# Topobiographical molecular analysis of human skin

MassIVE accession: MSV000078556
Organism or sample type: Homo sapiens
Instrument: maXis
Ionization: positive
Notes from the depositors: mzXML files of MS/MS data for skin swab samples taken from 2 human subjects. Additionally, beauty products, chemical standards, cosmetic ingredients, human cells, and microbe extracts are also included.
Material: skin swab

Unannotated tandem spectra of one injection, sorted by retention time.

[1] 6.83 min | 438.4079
107.067:42 127.149:51 133.086:381 136.092:42 151.099:93 169.194:44 177.111:163 189.167:44 219.976:49 221.138:64 239.149:898 239.191:64 240.151:289 271.260:77 272.271:44 315.289:57 316.294:53 366.199:49 413.189:44 421.352:999 422.355:423 424.347:44

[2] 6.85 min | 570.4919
117.092:56 131.070:50 133.086:338 177.115:254 183.210:47 221.135:163 227.241:51 265.166:39 271.260:130 283.173:82 284.176:38 309.193:109 315.290:99 316.294:52 327.200:62 371.228:743 372.232:146 373.225:38 509.410:48 553.431:999 554.435:359 555.434:71

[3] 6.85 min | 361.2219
100.099:56 105.034:331 163.075:999 164.077:185 176.141:61 281.244:103 282.252:77 282.823:53 358.298:64

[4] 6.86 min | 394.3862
107.070:66 128.145:51 133.086:181 137.132:51 149.121:54 151.098:115 167.031:49 169.044:56 177.112:100 195.123:999 196.124:43 213.162:56 270.225:49 271.265:43 333.306:51 343.274:54 353.174:140 354.178:49 359.175:56 377.327:565 378.329:153 379.322:59

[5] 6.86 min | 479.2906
127.105:70 133.085:137 135.120:56 136.083:67 161.134:56 166.126:62 177.114:112 195.124:83 197.111:59 221.139:94 223.172:59 237.166:56 239.159:96 271.275:64 283.174:999 284.180:56 376.192:110 399.307:415 400.308:155 443.402:62 465.381:763 466.382:179

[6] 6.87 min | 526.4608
106.039:36 113.135:37 114.138:37 133.086:126 145.121:51 161.122:62 177.111:137 178.117:55 183.210:74 195.120:37 221.137:71 227.237:56 271.261:141 283.176:90 315.287:142 327.203:681 328.204:177 329.208:48 399.307:40 509.404:999 510.407:309 511.409:79

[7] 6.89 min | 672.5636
115.111:619 117.092:307 141.118:146 147.115:117 173.153:999 174.117:185 174.158:336 196.029:127 212.127:117 221.137:127 231.198:556 233.176:161 289.231:390 291.218:171 307.238:122 309.235:136 331.189:322 405.323:141 483.344:161 575.419:132 655.502:609 656.501:205

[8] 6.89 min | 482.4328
123.121:21 127.145:21 129.966:23 133.085:117 161.010:21 177.111:133 183.213:29 195.121:25 221.136:48 265.166:22 271.264:48 283.176:550 284.179:71 315.289:29 399.307:21 407.341:23 447.344:22 465.379:999 466.382:192 467.382:52 468.396:29

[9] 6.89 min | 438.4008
133.087:147 149.136:29 151.096:42 154.085:28 177.111:54 178.116:28 183.209:101 195.121:50 221.136:43 227.236:29 228.247:34 239.149:999 240.153:121 315.179:26 315.291:36 316.306:30 353.174:55 377.335:28 392.184:26 421.352:739 422.357:149 423.356:38

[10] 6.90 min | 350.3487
98.979:36 99.111:35 119.085:31 120.091:31 133.085:111 151.097:999 152.104:100 153.100:29 169.104:31 181.149:36 183.209:36 185.148:29 195.065:29 218.125:36 255.218:30 257.227:29 303.186:36 330.213:29 332.171:29 333.197:29 333.301:168 334.302:63

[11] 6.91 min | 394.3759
92.055:39 113.131:36 133.086:211 134.090:48 141.170:41 151.096:104 177.089:39 177.112:65 178.106:39 183.207:61 195.123:999 196.126:97 199.213:37 205.069:37 262.222:36 303.193:42 304.197:37 321.190:37 353.174:48 374.263:44 377.327:606 378.327:177

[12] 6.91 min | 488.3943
122.108:687 141.111:781 152.112:687 169.091:749 180.123:625 195.126:593 210.102:593 213.929:999 291.271:625 315.956:718 326.202:625 354.189:625 383.130:625 391.350:656 401.147:718 406.160:625 444.380:718 445.068:625 450.364:625 454.797:749 473.372:625 485.736:687

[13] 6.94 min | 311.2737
91.056:368 133.101:350 135.041:368 149.092:403 277.691:333 309.130:999

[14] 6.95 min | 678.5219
105.071:217 130.086:165 146.090:208 172.980:165 174.143:191 225.187:174 265.171:235 337.106:999 338.111:460 347.182:217 363.267:208 365.137:834 366.146:148 426.430:287 502.292:165 518.439:165 616.409:165 641.255:174 663.430:174 672.959:208 674.532:226 675.400:165

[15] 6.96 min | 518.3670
91.054:32 113.057:28 124.051:32 133.086:46 142.095:30 151.100:41 177.089:81 201.046:27 210.835:28 239.150:68 240.158:37 302.216:33 307.182:30 349.683:33 414.753:28 421.352:999 422.357:252 423.365:34 438.379:335 439.384:96 477.163:30 515.373:32

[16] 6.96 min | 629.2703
105.033:655 105.071:811 110.056:718 122.141:655 129.011:687 133.092:655 135.134:655 138.092:687 146.116:655 163.146:718 165.077:687 254.137:749 261.109:905 288.154:687 371.299:687 380.799:687 388.884:811 409.126:999 425.196:749 428.181:687 545.287:936 585.429:687

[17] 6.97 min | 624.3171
105.032:339 106.035:62 163.076:999 164.075:144 197.094:54 221.117:144 241.179:56 243.038:64 281.164:64 303.147:59 330.242:56 337.102:87 369.135:87 370.144:77 411.968:87 427.174:123 545.361:59 574.394:56 608.239:67 622.024:80 622.277:62 622.455:62

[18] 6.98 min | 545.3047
107.005:190 141.162:190 142.939:999 149.019:355 178.093:206 193.065:239 211.201:223 273.181:462 342.210:223 377.265:545 397.279:248 415.181:347 421.289:273 421.359:388 425.320:206 441.323:462 458.233:198 465.314:239 465.384:273 466.409:694 467.410:405 534.500:223

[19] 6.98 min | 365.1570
116.976:60 127.112:94 130.983:57 133.027:60 144.993:60 151.096:63 152.062:151 154.985:66 167.870:77 173.010:57 175.014:91 201.149:97 223.136:120 230.215:74 243.099:157 251.047:999 252.052:157 253.057:117 273.098:60 285.133:111 328.251:77 339.170:148

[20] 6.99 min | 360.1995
95.049:53 105.033:293 123.116:58 152.062:135 153.018:63 153.068:55 163.075:999 164.079:238 201.149:254 209.118:53 226.062:58 233.034:79 233.227:55 250.087:55 251.047:658 251.122:66 252.125:55 267.275:58 295.261:53 321.243:58 327.251:204 358.206:82

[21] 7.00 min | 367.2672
119.086:24 141.959:34 144.929:21 160.972:23 181.056:22 184.086:27 185.088:27 198.996:23 201.148:39 215.003:22 243.094:50 252.046:22 273.101:32 285.133:34 286.126:23 303.144:53 304.155:32 321.154:48 333.193:24 339.166:51 365.136:999 365.266:41

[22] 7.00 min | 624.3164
105.033:346 149.969:37 163.076:999 163.145:38 164.080:77 199.125:49 215.050:44 221.117:258 222.122:93 256.188:38 261.111:71 269.215:38 292.004:53 302.859:46 327.113:37 359.322:42 369.137:84 383.192:49 487.355:49 577.418:40 593.650:44 622.435:40

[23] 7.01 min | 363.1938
97.986:262 105.032:799 113.137:237 120.086:250 152.058:237 163.076:687 164.081:712 164.992:337 201.152:999 203.810:250 227.128:237 243.096:512 251.044:824 254.083:250 285.128:237 301.139:250 301.214:200 327.255:225 328.256:237 361.379:250

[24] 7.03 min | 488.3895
93.067:687 133.092:718 142.007:687 174.083:781 183.089:687 187.152:687 189.001:781 211.095:562 239.133:593 260.154:999 309.224:593 326.973:687 347.315:593 392.188:624 466.342:874

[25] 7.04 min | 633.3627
94.042:203 133.083:449 142.940:296 155.099:237 177.112:423 195.058:457 213.790:212 219.189:220 237.071:279 239.087:271 243.149:220 252.168:220 276.153:237 311.290:466 331.240:229 425.228:212 513.382:999 514.384:339 623.445:508 630.237:406 631.247:296 631.435:576

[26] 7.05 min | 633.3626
102.068:347 146.094:375 151.033:347 164.102:319 177.007:333 221.071:458 221.142:375 239.085:555 283.119:444 311.292:555 337.175:430 384.217:333 423.271:389 476.569:333 513.374:957 514.378:458 515.381:416 527.811:333 553.433:999 554.120:333 623.418:389 630.236:721

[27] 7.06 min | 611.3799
144.078:107 177.112:113 181.109:88 188.102:79 208.124:82 209.129:79 296.191:88 308.225:82 395.363:110 396.377:110 459.847:82 472.281:98 481.315:82 484.658:85 510.418:95 531.389:999 532.391:325 533.386:85 600.926:211 601.439:95 603.399:164 609.434:117

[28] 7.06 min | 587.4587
116.081:333 133.084:666 177.113:363 179.148:394 234.111:318 312.263:530 315.281:348 328.269:394 375.240:394 377.227:333 408.175:318 411.242:318 444.380:318 509.404:999 510.402:484 569.316:348 570.393:378 578.915:803 579.424:515 579.910:772 581.907:409 584.429:348

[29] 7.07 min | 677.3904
166.090:124 177.114:201 221.133:124 239.088:314 271.176:144 283.262:227 300.983:139 302.939:180 311.291:201 317.984:165 337.104:314 338.102:175 365.134:999 366.133:257 417.287:139 503.599:124 513.372:190 557.404:994 558.408:366 573.413:139 575.399:196 675.455:149

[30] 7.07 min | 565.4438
102.066:222 133.085:179 134.089:196 142.156:188 155.096:188 195.120:196 203.125:188 222.801:222 253.098:179 266.862:179 295.688:188 311.255:290 458.786:188 461.255:205 527.888:230 542.273:213 556.899:999 557.399:555 557.898:657 559.380:333 559.878:324 559.986:196

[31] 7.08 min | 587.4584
109.101:696 133.082:605 197.119:666 207.113:575 274.184:757 311.250:757 331.171:666 333.200:636 391.247:636 409.220:666 411.365:878 536.893:605 538.891:727 542.338:727 549.888:666 550.214:666 578.888:696 578.925:848 579.419:666 579.901:999 579.972:666 581.396:605

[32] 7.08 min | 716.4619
102.070:54 107.007:52 126.067:52 161.136:52 173.129:50 177.109:82 221.139:52 305.859:52 311.296:181 312.299:75 323.177:54 345.201:54 365.294:56 417.263:58 419.231:52 601.426:196 619.439:999 620.441:443 621.442:95 622.458:56 643.447:52 713.538:62

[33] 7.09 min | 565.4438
102.068:215 133.087:299 141.089:252 179.116:224 227.062:224 233.081:243 261.173:234 265.166:261 290.172:234 295.687:215 332.254:271 340.201:243 378.277:234 458.782:327 516.860:318 535.369:290 556.900:775 557.398:999 557.790:215 559.376:290 559.879:355 562.333:299

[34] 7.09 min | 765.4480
142.939:254 160.103:182 171.001:167 220.814:182 239.089:254 250.234:167 311.289:230 323.098:174 342.235:167 368.195:174 394.273:182 446.663:174 463.500:174 469.309:174 563.845:190 601.413:301 645.457:999 646.463:214 647.462:246 663.454:206 664.475:460 686.450:270

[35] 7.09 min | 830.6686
117.092:538 143.101:512 158.129:538 194.058:564 215.168:999 221.130:512 224.192:538 312.294:564 322.227:615 326.276:589 331.244:692 358.207:512 385.176:538 449.128:512 551.362:538 574.765:589 724.429:589 748.548:589 751.510:666 765.408:743 789.160:538 827.688:615

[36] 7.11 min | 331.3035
95.088:63 97.102:66 105.033:100 111.113:66 123.117:81 124.126:72 143.146:75 149.059:999 150.063:260 151.148:63 165.161:63 217.969:63 239.233:182 239.274:63 247.875:66 257.248:94 273.059:69 275.251:94 289.137:63 301.218:69 313.274:395 314.280:110

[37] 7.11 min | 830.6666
115.074:410 115.112:410 196.099:517 197.080:410 234.181:375 269.248:482 275.208:428 289.245:375 291.216:375 298.749:393 311.294:624 312.301:410 341.239:393 359.250:393 427.209:999 428.210:446 453.999:410 751.513:446 752.697:393 813.579:606 814.624:464 828.555:500

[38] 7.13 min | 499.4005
133.086:168 177.091:80 177.112:124 265.164:46 302.676:57 329.309:53 341.207:46 352.752:46 384.224:76 392.754:69 393.260:48 395.229:60 395.732:46 399.270:51 482.847:53 490.860:999 491.358:530 491.860:225 493.337:357 493.842:216 494.351:64 497.368:50

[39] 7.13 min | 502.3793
133.087:142 177.111:161 254.146:165 285.283:142 321.175:161 329.304:185 359.248:173 377.257:169 384.228:142 421.197:173 439.197:216 490.861:558 491.359:429 491.852:307 492.363:165 493.335:999 493.839:433 494.336:287 499.369:779 499.875:735 500.378:208 500.875:173

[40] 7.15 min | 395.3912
93.068:309 97.101:267 105.067:408 107.085:295 111.117:281 119.086:281 130.080:281 131.087:345 133.101:485 141.114:478 145.101:999 147.117:338 148.120:288 159.117:886 175.147:309 187.153:352 199.150:330 255.212:633 275.270:570 289.292:302 315.308:422 329.318:260

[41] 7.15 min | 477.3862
102.070:74 124.084:64 133.087:120 134.098:64 177.111:128 221.147:79 229.155:69 232.134:67 241.250:74 285.279:133 320.188:69 362.226:151 370.734:138 373.213:82 461.336:67 468.845:999 469.348:459 469.850:241 470.349:138 470.439:67 471.321:453 471.826:218

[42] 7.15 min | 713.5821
95.088:83 97.101:86 115.112:359 116.115:110 117.091:269 131.072:90 173.153:999 174.158:116 175.130:176 214.165:93 231.196:538 232.202:202 233.203:80 234.179:80 243.125:80 289.242:163 309.227:103 347.276:110 405.315:120 411.315:83 483.348:123 538.341:83

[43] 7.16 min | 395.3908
103.061:294 105.066:447 111.119:294 113.063:282 117.073:270 125.132:447 133.102:411 145.100:999 147.115:388 151.150:494 159.117:834 163.146:353 173.133:564 213.165:435 215.177:447 241.191:341 255.209:611 275.271:494 301.287:423 308.140:282 309.150:282 329.325:306

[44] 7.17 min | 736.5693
99.052:470 175.160:744 177.113:470 190.119:549 221.135:646 232.202:549 253.779:509 261.135:490 290.183:450 291.207:450 295.176:450 303.143:529 307.918:607 311.297:842 312.298:881 397.201:646 419.704:490 486.345:490 716.239:450 732.579:881 733.568:999 734.571:509

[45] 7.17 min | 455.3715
109.103:86 133.083:207 177.115:100 199.133:93 210.117:313 252.160:107 310.666:90 333.179:93 340.209:176 348.715:107 351.203:224 377.224:107 435.363:158 438.318:138 438.824:162 444.837:100 446.833:999 447.332:496 447.832:210 449.309:668 449.809:234 453.324:100

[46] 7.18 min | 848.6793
117.093:78 127.143:98 133.085:199 134.093:101 161.060:78 177.116:125 241.253:78 265.164:183 284.179:86 307.175:78 309.181:82 329.300:121 366.134:82 392.936:86 397.237:78 529.333:90 580.274:94 609.591:90 831.600:999 832.605:199 833.609:90 843.516:82

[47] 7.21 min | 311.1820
104.997:264 109.102:319 115.059:278 123.114:305 125.061:278 132.055:361 135.043:916 146.074:222 149.133:319 151.114:291 161.096:999 162.097:222 171.121:264 199.002:264 217.037:278 217.164:180 225.044:347 275.281:264 289.276:278 309.128:250 309.210:319 309.252:291

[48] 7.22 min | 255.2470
95.086:109 97.101:109 107.084:198 109.103:125 111.080:90 111.117:159 121.101:226 123.117:155 125.097:169 126.099:106 135.116:530 139.111:230 149.132:584 153.127:277 163.148:325 167.145:297 177.162:109 182.159:97 195.172:99 219.211:999 220.214:196 237.221:332

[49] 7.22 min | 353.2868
113.970:366 176.986:333 196.020:350 197.114:350 199.022:250 217.037:649 219.036:333 230.919:316 237.221:316 283.178:366 313.178:999 313.292:216 331.198:266 331.295:350 332.196:316 351.273:350

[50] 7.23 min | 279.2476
107.086:517 119.086:205 121.099:269 125.095:269 135.081:191 149.024:354 149.096:567 153.103:198 163.106:262 163.150:276 167.111:298 179.143:213 191.180:269 195.137:191 198.185:262 219.210:404 220.217:248 240.236:205 243.212:205 247.240:999 261.220:347 265.252:680

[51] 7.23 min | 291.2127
103.056:27 118.040:80 119.043:20 133.065:120 134.069:21 161.060:999 162.063:74 179.071:422 180.073:72

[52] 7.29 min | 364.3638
109.064:196 127.145:205 133.089:495 149.055:187 151.096:999 152.098:196 153.102:243 163.075:187 165.085:243 178.071:177 191.177:187 203.072:243 204.075:327 232.077:654 250.086:467 251.087:224 274.184:187 286.281:224 309.193:196 323.252:205 327.275:233 347.314:476

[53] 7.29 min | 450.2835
133.085:33 144.109:30 155.069:37 161.133:35 187.147:30 195.124:21 196.021:40 202.040:35 233.148:43 260.089:40 295.224:30 369.298:999 369.719:32 370.302:269 371.307:61 391.334:30 415.231:32 419.333:30 433.202:33 435.371:27 446.197:40 447.307:25

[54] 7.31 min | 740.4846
105.034:53 173.157:29 203.069:44 204.080:151 205.082:48 207.076:35 232.076:844 233.078:175 250.086:999 251.089:230 252.091:26 268.098:26 362.212:287 363.215:86 379.238:299 379.282:27 380.241:87 381.120:32 384.194:594 402.202:34 466.342:26 562.291:29

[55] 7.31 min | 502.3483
112.086:284 141.113:999 155.101:94 159.011:67 159.101:67 171.048:80 199.131:77 219.145:77 226.116:70 227.128:67 250.077:77 267.158:77 313.282:70 325.211:67 330.192:70 361.179:77 393.008:74 417.156:80 467.334:67 479.220:97 499.367:144 500.396:70

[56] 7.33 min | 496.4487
133.086:162 134.090:50 155.109:29 177.112:95 178.118:28 197.225:39 221.140:49 241.251:46 245.141:27 265.171:38 283.176:250 284.176:28 285.278:101 329.304:36 330.304:34 391.338:42 413.324:382 414.327:181 415.333:37 479.395:999 480.398:310 481.400:77

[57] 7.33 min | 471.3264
98.975:62 105.071:44 127.149:54 133.086:83 134.089:44 143.103:48 151.095:54 153.083:64 177.110:68 189.094:50 195.122:462 241.256:58 263.250:46 267.191:48 281.261:48 303.292:46 358.215:46 391.342:999 392.343:255 393.354:83 409.183:54 409.199:73

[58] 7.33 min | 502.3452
95.049:94 112.086:291 127.155:99 133.085:90 141.113:999 142.114:107 168.017:85 171.015:90 177.116:103 221.116:85 311.255:134 340.715:90 358.151:85 362.219:103 364.812:94 384.275:90 387.051:94 395.716:103 396.080:85 471.375:99 498.855:125 500.382:134

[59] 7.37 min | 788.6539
115.113:545 117.091:545 144.078:389 173.153:999 199.124:376 231.195:947 232.203:402 234.148:363 289.238:649 311.294:545 334.279:350 336.275:337 377.798:428 421.298:363 493.915:350 499.658:350 771.576:493 772.575:363 778.490:363 786.011:389 786.108:350 786.505:454

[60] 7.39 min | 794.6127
107.086:404 115.074:442 117.094:480 133.086:442 173.153:423 177.112:826 231.197:423 238.178:404 265.166:557 316.854:404 317.204:404 385.367:442 397.198:404 462.499:461 486.362:442 505.329:442 543.371:423 640.360:404 672.716:423 710.849:404 790.619:999 792.625:442
